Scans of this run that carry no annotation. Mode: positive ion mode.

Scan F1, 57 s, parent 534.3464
463.2879 100
184.0735 100
401.3410 38
464.2909 35
481.2985 21
383.3340 18
465.2878 14
499.3076 10
454.3888 9
482.3029 8

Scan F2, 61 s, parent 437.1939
437.1935 100
184.0730 61
185.0774 4
369.6984 4
250.0651 4
59.0116 4
196.0693 3
84.0805 3
99.1158 3
304.1215 2

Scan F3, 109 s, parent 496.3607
437.2868 100
184.0731 32
438.2916 26
439.2939 5
440.2962 3
458.7479 3
104.1079 3
57.0325 3
394.2636 2
153.0652 2

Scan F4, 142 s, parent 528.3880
469.3139 100
184.0729 36
470.3152 23
104.1062 9
192.1347 4
528.3854 4
471.3204 4
86.0966 3
155.0321 3
155.0624 2

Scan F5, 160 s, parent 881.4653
881.4649 100
184.0742 8
104.1049 4
665.8580 3
837.4767 2
784.8245 2
728.9171 2
774.4688 2
568.7730 2
603.7159 2

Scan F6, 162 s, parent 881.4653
881.4653 100
848.0002 4
568.4328 3
659.9417 2
863.5529 2
730.1631 2
184.0726 2
677.5358 2
131.1666 1
655.7857 1

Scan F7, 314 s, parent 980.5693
980.5700 100
118.0833 5
104.1081 4
842.9289 4
792.4365 3
949.5890 3
711.2791 3
841.5580 3
918.6169 2
840.6068 2

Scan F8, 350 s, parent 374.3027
374.3022 100
86.0964 19
184.0731 14
372.1869 13
334.1851 12
133.0849 11
336.1692 7
209.1298 6
302.1870 5
186.2230 5

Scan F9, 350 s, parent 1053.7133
1053.7125 100
202.0635 3
1035.6970 2
93.0683 1
184.0727 1
91.9340 1
858.5220 1
820.5078 1
585.2497 1
1037.7064 1

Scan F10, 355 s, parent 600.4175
600.4163 100
513.3463 38
192.0563 35
514.3524 13
526.3829 9
497.3553 9
191.0470 7
557.4260 6
556.4352 6
527.3823 6

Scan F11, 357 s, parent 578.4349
534.4464 100
535.4473 40
578.4296 28
184.0736 17
104.1065 14
475.3723 12
281.2471 9
536.4496 8
476.3705 6
501.3488 6

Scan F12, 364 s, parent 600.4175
192.0565 100
513.3492 72
526.3788 38
514.3505 36
193.0589 19
527.3821 15
515.3513 11
164.0015 9
149.0134 8
194.0508 7

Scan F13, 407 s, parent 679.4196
679.4175 100
621.3504 5
149.1310 4
184.0717 4
209.1654 4
300.1557 3
594.9587 3
89.0595 3
345.1078 2
539.2812 2

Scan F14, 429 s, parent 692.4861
184.0735 100
692.4872 29
185.0748 4
155.0693 3
133.0685 3
309.2765 3
155.1059 3
557.3038 3
159.1175 3
381.3519 2

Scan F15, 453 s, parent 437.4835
437.4831 100
71.0861 4
133.0648 4
88.1139 4
242.2881 3
381.1714 3
90.9778 3
317.3200 3
175.1098 3
174.1476 3

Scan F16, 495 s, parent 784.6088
784.6091 100
184.0738 19
104.1066 7
132.1010 2
185.0777 2
86.0973 1
178.1075 1
88.0756 1
133.0852 1
165.1257 1

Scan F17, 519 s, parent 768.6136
768.6123 100
184.0737 67
104.1081 9
707.5184 6
738.5588 6
185.0760 6
709.5037 6
96.0440 6
324.2273 5
89.0612 5

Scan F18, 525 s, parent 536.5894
536.5891 100
296.2934 2
57.0704 2
211.2158 1
71.0860 1
184.0729 1
520.5784 1
162.1350 1
104.1054 1
323.3425 1

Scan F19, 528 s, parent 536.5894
536.5883 100
57.0707 1
71.0855 1
351.3706 1
125.0713 1
157.0987 1

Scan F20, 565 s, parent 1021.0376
522.5987 100
523.6006 47
524.6038 11
1021.0440 1

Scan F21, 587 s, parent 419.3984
149.0217 100
57.0713 30
262.0765 28
121.0267 12
149.0673 2

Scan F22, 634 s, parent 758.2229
281.0515 100
503.1053 39
221.0852 34
429.0871 34
355.0683 31
758.2243 21
283.0486 20
505.1041 16
430.0907 15
147.0650 14

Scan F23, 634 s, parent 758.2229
281.0510 100
147.0648 85
73.0469 72
341.0187 62
207.0343 44
282.0522 24
355.0690 22
415.0334 20
266.9971 19
221.0851 15

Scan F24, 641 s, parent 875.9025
425.4469 100
451.4627 98
452.4646 44
426.4513 30
268.2999 13
453.4690 9
158.1901 8
427.4523 6
269.3042 3
71.0862 3

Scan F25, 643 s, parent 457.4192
457.4191 100
57.0713 4
71.0860 2
119.0849 2
121.0617 1
289.2299 1
441.4064 1

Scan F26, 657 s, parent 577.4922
419.3608 100
420.3645 57
435.3550 55
390.3589 54
347.3031 53
375.3328 38
531.4857 35
391.3650 32
532.4894 26
436.3615 22

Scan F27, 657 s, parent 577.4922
347.3055 100
179.1152 58
419.3559 55
58.0739 52
151.0852 51
82.0126 48
420.3650 44
96.0286 40
207.1507 39
193.1310 36

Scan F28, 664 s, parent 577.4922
419.3615 100
420.3651 44
390.3575 28
435.3545 27
292.2482 24
347.3037 23
531.4882 23
291.2396 21
221.1633 19
391.3651 19

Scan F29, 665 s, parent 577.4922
69.0708 100
137.0689 72
123.0510 70
207.1446 66
149.0584 55
291.1898 52
492.4492 39
109.0374 39
419.3675 34
138.0769 33

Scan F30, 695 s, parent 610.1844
355.0699 100
356.0704 47
281.0521 24
357.0681 19
221.0863 17
415.0389 8
282.0525 8
610.1867 7
73.0474 7
417.0392 6

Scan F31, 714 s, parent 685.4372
685.4373 100

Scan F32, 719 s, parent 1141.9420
479.4941 100
480.4962 33
1141.9410 19
481.5041 4
663.4545 4
664.4563 3
607.3888 1

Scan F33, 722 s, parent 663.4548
495.2672 100
496.2694 56
439.2039 46
57.0706 27
440.2040 18
551.3254 11
327.0769 10
552.3347 9
383.1390 8
422.3975 7

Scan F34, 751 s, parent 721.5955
721.5949 100
541.4691 4
381.3494 4
150.0215 4
342.1958 4
629.4836 3
210.1107 3
375.2632 2
351.2184 2
521.3616 2

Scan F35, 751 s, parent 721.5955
59.0596 100
69.0704 93
114.0982 61
170.9591 52
94.0634 51
309.2733 39
169.0965 34
556.5491 32
301.9601 30
428.4127 30

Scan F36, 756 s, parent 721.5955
721.5950 100
268.2257 4
125.0829 3
425.3258 2
437.3200 2
331.3050 2
149.1310 1
341.1784 1
552.3560 1
217.1924 1

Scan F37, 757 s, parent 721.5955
721.5963 100
57.0706 3
686.5986 2
675.5045 2
381.3530 1
285.1494 1
603.5402 1
311.2897 1
524.3741 1
437.3122 1

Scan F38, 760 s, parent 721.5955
721.5938 100
95.0843 10
220.1757 6
135.1159 5
674.6718 5
532.3920 5
630.4866 4
453.3307 4
384.2426 3
687.6229 3

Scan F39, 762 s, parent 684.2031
73.0471 100
341.0187 57
221.0853 37
147.0661 33
207.0319 30
267.0001 21
342.0186 19
343.0152 14
281.0505 13
355.0708 12

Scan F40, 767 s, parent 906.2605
355.0689 100
221.0852 86
341.0179 74
281.0512 50
429.0895 49
207.0325 43
357.0675 33
73.0469 32
147.0658 27
356.0734 26

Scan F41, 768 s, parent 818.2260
355.0707 100
281.0510 40
356.0709 37
221.0856 22
357.0677 22
818.2249 21
429.0876 15
503.1075 11
283.0505 7
341.0557 5

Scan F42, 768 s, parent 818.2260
355.0704 100
281.0511 94
221.0842 70
147.0657 56
73.0471 48
341.0179 35
266.9999 27
356.0719 26
357.0688 23
222.0864 21

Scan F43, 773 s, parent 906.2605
429.0888 100
355.0708 74
906.2595 55
430.0899 42
221.0844 31
431.0873 23
281.0522 22
356.0712 21
357.0679 17
341.0190 14

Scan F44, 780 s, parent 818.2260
281.0514 100
355.0700 99
73.0471 90
147.0655 75
221.0851 65
207.0320 37
356.0713 34
341.0190 30
222.0857 29
266.9989 28

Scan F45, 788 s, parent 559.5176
559.5137 100
96.0890 30
137.0169 13
296.2938 5

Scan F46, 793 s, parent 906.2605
429.0896 100
355.0699 73
906.2599 48
430.0904 44
221.0853 30
281.0503 29
356.0707 23
431.0899 22
295.1046 14
357.0703 13

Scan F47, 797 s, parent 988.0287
507.5256 100
481.5097 82
508.5287 41
482.5134 30
509.5332 4
483.5156 4
988.0243 4

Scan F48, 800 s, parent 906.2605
429.0887 100
355.0706 94
906.2596 49
430.0895 39
221.0845 29
281.0511 27
356.0706 25
431.0888 19
295.1038 13
357.0682 11

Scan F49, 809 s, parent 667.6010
667.6014 100
667.5340 1

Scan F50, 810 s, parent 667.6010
667.6014 100

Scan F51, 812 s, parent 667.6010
667.6011 100

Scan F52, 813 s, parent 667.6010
667.6018 100
667.4632 1

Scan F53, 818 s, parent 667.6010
667.6014 100
667.5561 1

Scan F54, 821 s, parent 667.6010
667.6013 100
372.3426 1

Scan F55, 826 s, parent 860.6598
860.6591 100
532.3466 2
173.1327 1
149.1312 1
458.2921 1
484.3629 1
751.5704 1
684.6237 1
659.4845 1
424.1949 1

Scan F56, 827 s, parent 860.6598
860.6591 100
432.3798 2
180.1011 1
350.3003 1
96.0143 1
185.0390 1
239.1763 1
735.4797 1
113.1321 1
184.0311 1

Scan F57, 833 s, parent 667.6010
667.6000 100
456.3823 7
111.1159 5
216.1859 4
165.0902 2
635.4188 2
231.2513 1
267.2088 1

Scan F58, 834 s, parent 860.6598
860.6604 100

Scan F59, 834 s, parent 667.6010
667.6005 100
113.0958 4
258.2199 3
119.0860 2
311.3018 2
454.4456 1

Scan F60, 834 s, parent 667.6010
667.6002 100
289.1364 12
175.1124 8
341.3611 6
266.2892 5
311.2953 4
213.2250 3
343.2951 3
149.1310 3
429.2546 2

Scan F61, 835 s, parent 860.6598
860.6600 100

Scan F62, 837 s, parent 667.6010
667.5997 100
311.2927 20
302.2113 12
241.1546 11
74.0586 9
77.0394 8
73.0287 8
305.1698 8
430.4230 7
284.2663 5

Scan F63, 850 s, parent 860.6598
860.6596 100
622.8780 2
216.0771 2
113.0200 1
744.1247 1
808.8809 1
803.5239 1
677.5005 1
432.3826 1
842.6525 1

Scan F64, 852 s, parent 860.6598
860.6589 100
494.3127 2
138.1263 2
547.3221 2
209.1285 1
802.5893 1
308.1221 1
801.4976 1
184.0735 1
816.5786 1

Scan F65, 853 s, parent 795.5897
795.5882 100
184.0736 7
177.1117 5
134.1174 5
333.1960 5
415.2461 3
730.4969 2
385.2657 2
271.2422 2
502.3297 2

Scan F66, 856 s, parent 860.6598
860.6602 100
804.5217 5
803.5225 4
726.9736 3
184.0723 3
204.0561 2
209.1314 2
679.5372 2
281.0867 2
494.3099 2

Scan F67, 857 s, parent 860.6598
860.6604 100
804.5229 4
801.5198 4
705.5301 3
88.0747 2
184.0723 2
604.8729 2
781.5157 2
662.2452 2
610.4329 1

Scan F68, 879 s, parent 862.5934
679.5258 100
184.0735 97
680.5306 48
86.0964 40
803.5218 30
681.5334 27
146.9812 23
647.5038 15
804.5169 13
682.5071 10

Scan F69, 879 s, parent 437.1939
51.9409 100
71.0858 94
233.8333 82
145.1019 76
135.0786 63
333.6907 56
376.3942 48
160.8687 47
253.1962 45
203.8620 44

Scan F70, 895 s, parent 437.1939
215.0783 100
67.0549 96
96.9259 91
79.0533 67
202.0445 62
292.9487 59
259.8028 55
255.7637 53
161.0807 52
331.6880 51

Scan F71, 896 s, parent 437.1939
437.1943 100
86.0966 12
185.0746 11
171.9663 11
257.9760 11
210.8974 11
397.1941 11
234.8137 9
415.2096 9
290.8637 8

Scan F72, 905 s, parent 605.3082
193.9206 100
234.9460 46
113.9638 43
557.0690 34
89.0590 28
156.9865 28
591.3589 25
556.9692 24
192.9241 23
329.7970 22

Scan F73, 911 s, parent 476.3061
89.0589 100
88.0477 54
402.7171 43
415.7680 43
434.7099 41
184.0728 33
420.2544 31
246.8083 30
229.0309 29
343.7269 22

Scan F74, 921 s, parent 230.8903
72.9373 100
84.9597 78
112.9001 40
128.8727 26
128.8931 21
134.9101 20
120.0814 19
127.8862 17
114.9003 14
175.0960 13

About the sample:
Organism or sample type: Tunicata
Mass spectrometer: 6545 Q-TOF LC/MS
Preparation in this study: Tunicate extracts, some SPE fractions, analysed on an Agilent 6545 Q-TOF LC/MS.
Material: tunicate
Method: Agilent 6545 Q-TOF LC/MS
Title: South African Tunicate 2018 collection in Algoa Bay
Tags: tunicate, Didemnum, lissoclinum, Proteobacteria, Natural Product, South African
